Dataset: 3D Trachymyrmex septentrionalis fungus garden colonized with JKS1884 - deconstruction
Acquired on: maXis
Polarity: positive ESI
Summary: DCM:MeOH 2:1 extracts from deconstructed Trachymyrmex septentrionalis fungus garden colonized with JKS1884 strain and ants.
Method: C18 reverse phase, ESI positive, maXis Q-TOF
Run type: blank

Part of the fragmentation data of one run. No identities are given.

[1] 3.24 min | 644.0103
125.9970; 972 | 311.9460; 742 | 351.9570; 723 | 455.9908; 978 | 518.0114; 754 | 521.9874; 703 | 540.0085; 1329 | 582.0217; 1292 | 602.0267; 10000 | 603.0202; 2391 | 621.9648; 716 | 637.9785; 1272 | 640.9913; 793 | 644.0140; 5269

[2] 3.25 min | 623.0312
289.9424; 511 | 331.9538; 1132 | 351.9599; 794 | 393.9700; 1838 | 413.9766; 1249 | 415.9721; 1369 | 455.9868; 1640 | 457.9819; 484 | 475.9934; 2166 | 477.9890; 3422 | 540.0063; 9581 | 541.0100; 925 | 558.0154; 3289 | 623.0320; 10000

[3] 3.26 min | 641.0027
417.9558; 300 | 455.9837; 837 | 478.9725; 418 | 518.0085; 400 | 536.0418; 305 | 540.0093; 773 | 562.0163; 900 | 582.0145; 1268 | 602.0222; 10000 | 603.0176; 1951 | 637.9692; 346 | 640.9991; 1400

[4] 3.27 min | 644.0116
413.9806; 676 | 455.9763; 920 | 518.0002; 714 | 538.0082; 991 | 540.0087; 1062 | 582.0154; 991 | 583.0289; 751 | 601.9349; 566 | 602.0231; 10000 | 603.0261; 2217 | 604.0253; 550 | 619.9719; 555 | 639.9738; 1127 | 644.0080; 4565

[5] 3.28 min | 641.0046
149.9504; 405 | 307.9486; 309 | 382.8512; 334 | 477.9868; 597 | 540.0092; 612 | 582.0151; 1158 | 602.0219; 10000 | 603.0245; 2135 | 604.0420; 395 | 640.9984; 1746

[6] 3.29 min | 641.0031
230.9023; 368 | 349.9511; 310 | 455.9801; 620 | 517.9971; 331 | 538.0121; 442 | 540.0026; 508 | 562.0117; 421 | 562.0613; 339 | 582.0164; 682 | 602.0264; 10000 | 603.0275; 2061 | 604.0422; 504 | 637.9968; 334 | 640.9960; 1871

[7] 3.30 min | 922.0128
177.0166; 512 | 214.9950; 503 | 301.2200; 540 | 315.1233; 596 | 578.8776; 838 | 622.0312; 1545 | 661.9770; 829 | 670.2230; 605 | 922.0018; 10000

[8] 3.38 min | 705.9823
301.1115; 515 | 305.0093; 648 | 360.8206; 586 | 377.0902; 577 | 433.1631; 533 | 448.8998; 533 | 517.9905; 568 | 575.9587; 657 | 582.0182; 1759 | 602.0214; 3650 | 603.0524; 693 | 644.0123; 10000 | 645.0165; 2185 | 705.9834; 3064

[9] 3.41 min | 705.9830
264.9012; 790 | 323.8871; 615 | 337.2130; 624 | 341.2444; 634 | 508.9096; 542 | 563.8718; 533 | 571.7474; 688 | 582.0438; 652 | 602.0327; 1515 | 614.4164; 533 | 644.0109; 10000 | 645.0116; 1102 | 653.9335; 551 | 705.9835; 4343

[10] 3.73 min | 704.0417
328.0201; 602 | 337.2083; 1122 | 363.8577; 612 | 435.9669; 623 | 470.8599; 755 | 519.0634; 643 | 582.0170; 2163 | 602.0216; 1092 | 602.0459; 1561 | 603.0385; 1021 | 644.0135; 10000 | 645.0161; 2949 | 678.0098; 1021 | 685.9787; 908

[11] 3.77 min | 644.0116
337.2048; 950 | 455.9959; 1072 | 457.9649; 792 | 517.9896; 1053 | 518.0128; 923 | 538.0045; 876 | 540.0120; 1174 | 562.0111; 1193 | 582.0023; 2264 | 602.0141; 10000 | 603.0130; 1938 | 604.0285; 783 | 640.9985; 764 | 644.0151; 6177

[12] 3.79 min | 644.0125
287.9457; 878 | 373.9510; 747 | 455.9857; 820 | 456.0087; 805 | 518.0068; 1537 | 562.0103; 768 | 582.0024; 1030 | 582.0443; 1138 | 602.0233; 10000 | 603.0306; 1776 | 604.0165; 768 | 637.9654; 1015 | 639.9718; 950 | 644.0084; 6099

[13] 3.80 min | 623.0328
289.9423; 617 | 331.9536; 1121 | 351.9582; 740 | 393.9697; 2237 | 413.9769; 1419 | 415.9743; 1251 | 455.9870; 1796 | 457.9826; 754 | 475.9940; 2458 | 477.9909; 3872 | 540.0082; 9298 | 541.0099; 1168 | 558.0189; 3330 | 623.0359; 10000

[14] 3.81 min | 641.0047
287.9929; 350 | 413.9414; 360 | 423.4605; 404 | 457.9294; 374 | 477.9965; 447 | 518.0040; 579 | 540.0043; 667 | 582.0045; 1357 | 583.0117; 409 | 601.9012; 379 | 602.0203; 10000 | 603.0242; 1104 | 622.0288; 404 | 637.9726; 345

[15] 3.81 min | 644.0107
187.9653; 567 | 237.9847; 608 | 455.9797; 914 | 457.9934; 654 | 517.9963; 654 | 538.0064; 1048 | 540.0011; 807 | 542.0032; 587 | 582.0096; 1328 | 602.0234; 10000 | 603.0266; 1128 | 637.9753; 861 | 638.9808; 634 | 644.0150; 4646

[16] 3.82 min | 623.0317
289.9424; 683 | 331.9535; 1114 | 351.9591; 786 | 393.9699; 1933 | 413.9768; 1273 | 415.9726; 1306 | 455.9865; 1655 | 457.9841; 507 | 475.9937; 2064 | 477.9902; 3434 | 540.0060; 9164 | 541.0091; 1110 | 558.0156; 3290 | 623.0320; 10000

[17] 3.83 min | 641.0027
517.9905; 352 | 540.0029; 610 | 582.0271; 754 | 602.0214; 10000 | 603.0259; 1467 | 604.0144; 334 | 641.0007; 1721

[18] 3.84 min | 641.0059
455.9883; 386 | 477.9853; 492 | 522.0037; 368 | 538.0233; 336 | 540.0207; 396 | 562.0112; 327 | 582.0154; 368 | 601.9543; 667 | 602.0227; 10000 | 603.0104; 1219 | 617.9574; 382 | 619.9603; 308 | 641.0049; 1477

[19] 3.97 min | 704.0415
140.9144; 688 | 141.0044; 769 | 340.2251; 536 | 347.9911; 718 | 370.8586; 668 | 385.1901; 557 | 463.2251; 567 | 582.0262; 1396 | 602.0188; 3806 | 622.0287; 961 | 644.0065; 10000 | 645.0236; 1852 | 685.9925; 789

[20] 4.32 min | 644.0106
174.0969; 558 | 393.9754; 471 | 456.0454; 464 | 478.9707; 573 | 520.0061; 710 | 582.0198; 1406 | 602.0202; 10000 | 603.0204; 1044 | 603.0587; 950 | 637.9687; 565 | 639.9538; 732 | 641.0043; 508 | 641.5546; 631 | 644.0153; 5020

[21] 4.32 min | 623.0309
289.9424; 560 | 331.9550; 1113 | 351.9594; 838 | 393.9701; 2322 | 413.9765; 1400 | 415.9728; 1270 | 455.9884; 1853 | 457.9858; 560 | 475.9933; 2154 | 477.9899; 3781 | 540.0060; 9701 | 541.0077; 1149 | 558.0162; 3730 | 623.0319; 10000

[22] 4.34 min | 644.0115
248.9592; 607 | 268.9809; 850 | 290.9742; 569 | 314.9438; 584 | 405.8207; 599 | 457.9879; 789 | 521.9978; 774 | 542.0002; 1093 | 562.0186; 721 | 582.0140; 1593 | 602.0214; 10000 | 603.0232; 1115 | 637.9985; 789 | 644.0117; 4885

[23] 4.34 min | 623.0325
289.9437; 638 | 331.9540; 1043 | 351.9591; 683 | 393.9698; 1935 | 413.9776; 1303 | 415.9720; 1175 | 455.9891; 1860 | 457.9836; 590 | 475.9929; 2216 | 477.9893; 3912 | 540.0063; 10000 | 541.0093; 1190 | 558.0176; 3235 | 623.0323; 9357

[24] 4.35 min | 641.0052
292.0081; 461 | 310.9897; 692 | 442.9855; 480 | 469.1782; 423 | 518.0118; 480 | 540.0007; 1812 | 561.9958; 461 | 562.0290; 486 | 582.0276; 845 | 602.0208; 10000 | 603.0161; 1683 | 604.0467; 666 | 616.8630; 429 | 641.0035; 1261

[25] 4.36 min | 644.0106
165.9813; 826 | 187.0324; 940 | 248.9814; 764 | 256.0865; 1013 | 332.9349; 899 | 350.8039; 764 | 455.9917; 795 | 518.0142; 1364 | 540.0007; 1519 | 597.9548; 919 | 602.0254; 10000 | 603.0168; 2666 | 604.0166; 868 | 644.0092; 9814

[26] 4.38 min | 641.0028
368.1939; 414 | 428.9411; 351 | 453.8327; 414 | 473.9939; 382 | 533.0600; 351 | 538.0204; 589 | 540.0107; 551 | 582.0335; 414 | 583.0835; 357 | 584.0299; 351 | 602.0237; 10000 | 603.0272; 1122 | 604.0221; 501 | 640.9934; 1460

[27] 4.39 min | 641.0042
309.9376; 346 | 390.1198; 303 | 477.9332; 307 | 477.9953; 333 | 518.0052; 325 | 520.0336; 468 | 540.0063; 463 | 562.0071; 385 | 602.0220; 10000 | 603.0213; 1143 | 622.0151; 372 | 641.0099; 1346

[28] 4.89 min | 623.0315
289.9435; 744 | 331.9533; 1204 | 351.9603; 848 | 393.9705; 2373 | 413.9756; 1519 | 415.9723; 1341 | 455.9853; 2013 | 457.9825; 636 | 475.9933; 2349 | 477.9897; 4328 | 540.0063; 10000 | 541.0088; 1209 | 558.0154; 3120 | 623.0316; 9245

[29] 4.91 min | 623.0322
289.9382; 675 | 331.9485; 1303 | 351.9549; 896 | 393.9672; 2539 | 413.9703; 1466 | 415.9669; 1437 | 455.9826; 1767 | 457.9770; 781 | 475.9874; 2327 | 477.9844; 3942 | 540.0014; 10000 | 541.0047; 1200 | 558.0131; 3353 | 623.0277; 9341

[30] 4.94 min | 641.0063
220.8906; 620 | 302.7933; 611 | 416.9211; 520 | 458.8650; 520 | 470.8363; 648 | 496.8814; 602 | 518.0056; 848 | 522.0012; 520 | 538.0122; 648 | 562.0120; 1068 | 582.0191; 730 | 602.0224; 10000 | 603.0062; 2455 | 641.0063; 1031

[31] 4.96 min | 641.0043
198.8595; 564 | 225.9653; 643 | 266.8985; 583 | 309.9865; 574 | 347.1848; 603 | 431.8330; 583 | 518.0218; 1098 | 537.9898; 703 | 601.9409; 801 | 602.0259; 10000 | 603.0368; 1801 | 619.9713; 1295 | 631.9795; 643 | 641.0028; 2927

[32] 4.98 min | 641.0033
152.0538; 513 | 164.9182; 589 | 434.9760; 467 | 465.0021; 520 | 540.0135; 536 | 549.9663; 444 | 577.4011; 589 | 582.0238; 750 | 602.0203; 10000 | 602.9489; 566 | 603.0264; 1782 | 622.0179; 742 | 637.9661; 520 | 638.0214; 451

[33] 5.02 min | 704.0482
187.0224; 552 | 226.9332; 651 | 318.9773; 523 | 327.9625; 552 | 338.9968; 592 | 602.0064; 1923 | 641.0002; 523 | 644.0068; 10000 | 645.0024; 671 | 646.0275; 759

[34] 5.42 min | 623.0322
269.9377; 552 | 331.9537; 1111 | 351.9597; 885 | 393.9713; 2287 | 413.9767; 1316 | 415.9719; 1476 | 455.9882; 1972 | 457.9820; 701 | 475.9945; 2219 | 477.9908; 3698 | 540.0070; 10000 | 541.0096; 950 | 558.0182; 3143 | 623.0323; 9124

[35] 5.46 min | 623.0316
289.9426; 640 | 331.9532; 1330 | 351.9619; 846 | 393.9705; 2322 | 413.9767; 1541 | 415.9724; 1390 | 455.9860; 1949 | 457.9830; 560 | 475.9937; 2488 | 477.9880; 3637 | 540.0065; 10000 | 541.0082; 1193 | 558.0164; 3371 | 623.0324; 8516

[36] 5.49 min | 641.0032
105.9862; 748 | 305.0768; 857 | 341.2482; 925 | 391.1873; 789 | 393.9686; 748 | 426.8597; 789 | 445.1043; 762 | 523.1475; 925 | 540.0012; 1510 | 581.9982; 1224 | 602.0256; 10000 | 603.0175; 2913 | 622.0271; 898 | 641.0101; 1674

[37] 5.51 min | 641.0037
116.9201; 1030 | 122.1072; 970 | 280.9820; 927 | 393.9705; 883 | 432.9875; 912 | 518.0099; 1161 | 540.0052; 853 | 555.1935; 897 | 582.0114; 912 | 601.9636; 1559 | 602.0262; 10000 | 603.0297; 3618 | 639.2582; 1088 | 640.9974; 1647

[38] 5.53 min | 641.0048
246.9844; 1060 | 286.1772; 1025 | 337.1247; 954 | 349.9794; 972 | 398.9929; 1290 | 490.9353; 1007 | 539.9971; 1678 | 574.3452; 1131 | 583.0065; 1078 | 601.9727; 1626 | 602.0253; 10000 | 603.0157; 3391 | 621.0209; 1060 | 622.0706; 954

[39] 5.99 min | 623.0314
331.9532; 1261 | 351.9602; 967 | 353.9553; 643 | 393.9708; 2393 | 413.9764; 1539 | 415.9727; 1382 | 455.9873; 1986 | 457.9810; 820 | 475.9926; 2257 | 477.9893; 4050 | 540.0057; 10000 | 541.0091; 1011 | 558.0154; 3111 | 623.0295; 8847

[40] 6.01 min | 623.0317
289.9433; 727 | 331.9539; 1465 | 351.9601; 975 | 353.9554; 601 | 393.9683; 2571 | 413.9751; 1533 | 415.9714; 1388 | 455.9873; 2011 | 475.9921; 2256 | 477.9880; 3987 | 540.0053; 10000 | 541.0085; 1256 | 558.0157; 3759 | 623.0316; 9733

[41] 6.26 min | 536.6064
225.0984; 645 | 251.0363; 716 | 263.0965; 575 | 348.8322; 544 | 377.2440; 575 | 534.5890; 706 | 536.6117; 10000

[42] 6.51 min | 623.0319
289.9442; 594 | 331.9529; 1013 | 351.9612; 803 | 393.9711; 2195 | 413.9761; 1371 | 415.9724; 1318 | 455.9881; 1976 | 457.9815; 657 | 475.9947; 2043 | 477.9895; 3992 | 540.0065; 10000 | 541.0111; 1100 | 558.0174; 3116 | 623.0325; 9205

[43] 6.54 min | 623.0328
289.9431; 683 | 331.9547; 1155 | 351.9582; 855 | 393.9711; 2122 | 413.9774; 1415 | 415.9710; 1228 | 455.9866; 1914 | 457.9840; 635 | 475.9942; 2434 | 477.9893; 4152 | 540.0061; 10000 | 541.0084; 1093 | 558.0168; 3594 | 623.0325; 9056

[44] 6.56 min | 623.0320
331.9552; 1304 | 351.9608; 932 | 393.9694; 2717 | 413.9748; 1586 | 415.9705; 1552 | 455.9877; 2136 | 457.9824; 723 | 475.9944; 2632 | 477.9896; 4326 | 478.9859; 665 | 540.0068; 10000 | 541.0070; 1187 | 558.0167; 3497 | 623.0335; 8879

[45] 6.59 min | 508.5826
217.1366; 768 | 250.9661; 525 | 265.9933; 613 | 314.1556; 681 | 337.2243; 701 | 506.3669; 515 | 508.5802; 10000

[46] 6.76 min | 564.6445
125.1270; 444 | 226.9502; 469 | 246.8670; 568 | 270.2681; 551 | 282.2715; 872 | 282.3047; 535 | 300.2993; 1094 | 324.9229; 486 | 421.2569; 551 | 470.7786; 461 | 561.4021; 486 | 562.1166; 560 | 562.3702; 453 | 564.6427; 10000

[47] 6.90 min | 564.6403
165.0904; 458 | 195.1001; 433 | 202.1126; 370 | 222.2248; 408 | 243.0975; 427 | 256.2985; 389 | 284.3364; 395 | 296.9409; 439 | 304.8268; 376 | 311.2959; 627 | 461.2057; 339 | 502.3106; 345 | 564.6408; 10000

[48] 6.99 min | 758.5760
127.1497; 933 | 184.0734; 10000 | 185.0782; 884 | 193.1555; 709 | 203.0997; 719 | 248.8853; 641 | 298.9787; 661 | 311.2850; 661 | 335.2483; 709 | 496.3599; 768 | 575.4985; 2061 | 671.5125; 1127 | 672.5298; 826 | 673.5135; 797

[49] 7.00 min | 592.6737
164.0340; 591 | 284.3266; 473 | 312.3728; 599 | 340.3876; 447 | 368.3452; 565 | 405.7950; 473 | 421.2643; 506 | 454.2489; 490 | 592.6709; 10000

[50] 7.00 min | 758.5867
97.0679; 771 | 125.0017; 812 | 184.0729; 10000 | 195.0022; 500 | 236.1522; 1517 | 253.1496; 476 | 333.1952; 492 | 480.3654; 771 | 497.3925; 812 | 498.3776; 714 | 575.5148; 1230 | 671.5275; 845 | 672.5330; 615 | 758.5842; 665

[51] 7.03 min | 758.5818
95.0811; 536 | 109.1046; 514 | 184.0699; 10000 | 185.0690; 745 | 229.0777; 521 | 323.9304; 506 | 481.2794; 529 | 498.3682; 1385 | 519.2547; 611 | 575.4932; 991 | 577.5021; 648 | 619.4733; 901 | 646.0016; 544 | 758.5854; 1161

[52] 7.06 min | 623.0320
329.9576; 681 | 331.9550; 1170 | 351.9583; 980 | 393.9707; 3074 | 413.9762; 1739 | 415.9723; 1532 | 455.9890; 2338 | 457.9831; 1002 | 475.9947; 2522 | 477.9900; 4008 | 540.0062; 10000 | 541.0096; 1349 | 558.0164; 3405 | 623.0325; 9233

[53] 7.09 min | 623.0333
289.9463; 876 | 331.9527; 1665 | 351.9603; 975 | 393.9726; 2768 | 413.9794; 1868 | 415.9732; 1606 | 455.9893; 2356 | 457.9893; 748 | 475.9929; 2630 | 477.9909; 4303 | 540.0088; 10000 | 541.0083; 925 | 558.0209; 3630 | 623.0344; 9030

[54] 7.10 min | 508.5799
184.0711; 164 | 187.0676; 134 | 220.9547; 157 | 230.0422; 138 | 251.0079; 164 | 256.2993; 359 | 282.3238; 197 | 284.3322; 237 | 285.1375; 176 | 371.7996; 176 | 407.0162; 152 | 451.2987; 136 | 508.5825; 10000

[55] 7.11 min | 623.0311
289.9433; 956 | 331.9534; 1240 | 351.9614; 757 | 393.9718; 2671 | 413.9771; 1267 | 415.9728; 1523 | 455.9874; 2286 | 457.9814; 706 | 475.9945; 2341 | 477.9901; 3509 | 540.0065; 10000 | 541.0119; 1169 | 558.0179; 3429 | 623.0328; 8799

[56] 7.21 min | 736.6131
162.1106; 1030 | 184.0738; 1324 | 236.1525; 3091 | 368.8513; 667 | 407.2243; 615 | 456.3594; 1532 | 474.3775; 7559 | 475.3732; 1809 | 476.3856; 1013 | 481.3735; 935 | 498.3692; 3672 | 499.3829; 1022 | 695.4583; 649 | 736.6080; 10000

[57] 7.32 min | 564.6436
97.1049; 3549 | 157.9968; 3419 | 223.0779; 3870 | 238.2443; 3677 | 282.2819; 10000 | 300.2881; 4451 | 312.3132; 3999 | 334.3525; 3999 | 549.5803; 3484 | 550.5164; 3549

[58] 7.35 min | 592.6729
105.0603; 221 | 135.1138; 281 | 152.1040; 214 | 203.1055; 199 | 271.1600; 257 | 284.3327; 303 | 304.2550; 224 | 319.2600; 228 | 340.3968; 199 | 412.3206; 207 | 592.6725; 10000

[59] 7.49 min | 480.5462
125.0781; 393 | 167.0533; 742 | 205.0879; 452 | 224.0647; 437 | 228.2681; 475 | 256.2978; 793 | 284.3187; 556 | 305.0624; 430 | 371.7828; 571 | 379.1456; 393 | 423.2165; 400 | 443.8340; 771 | 480.5508; 10000

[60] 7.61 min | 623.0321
289.9405; 636 | 331.9527; 1241 | 351.9591; 835 | 393.9713; 1901 | 413.9768; 1613 | 415.9736; 1176 | 455.9875; 2038 | 457.9871; 644 | 475.9936; 2455 | 477.9895; 4088 | 540.0062; 10000 | 541.0100; 1009 | 558.0170; 2743 | 623.0316; 8457
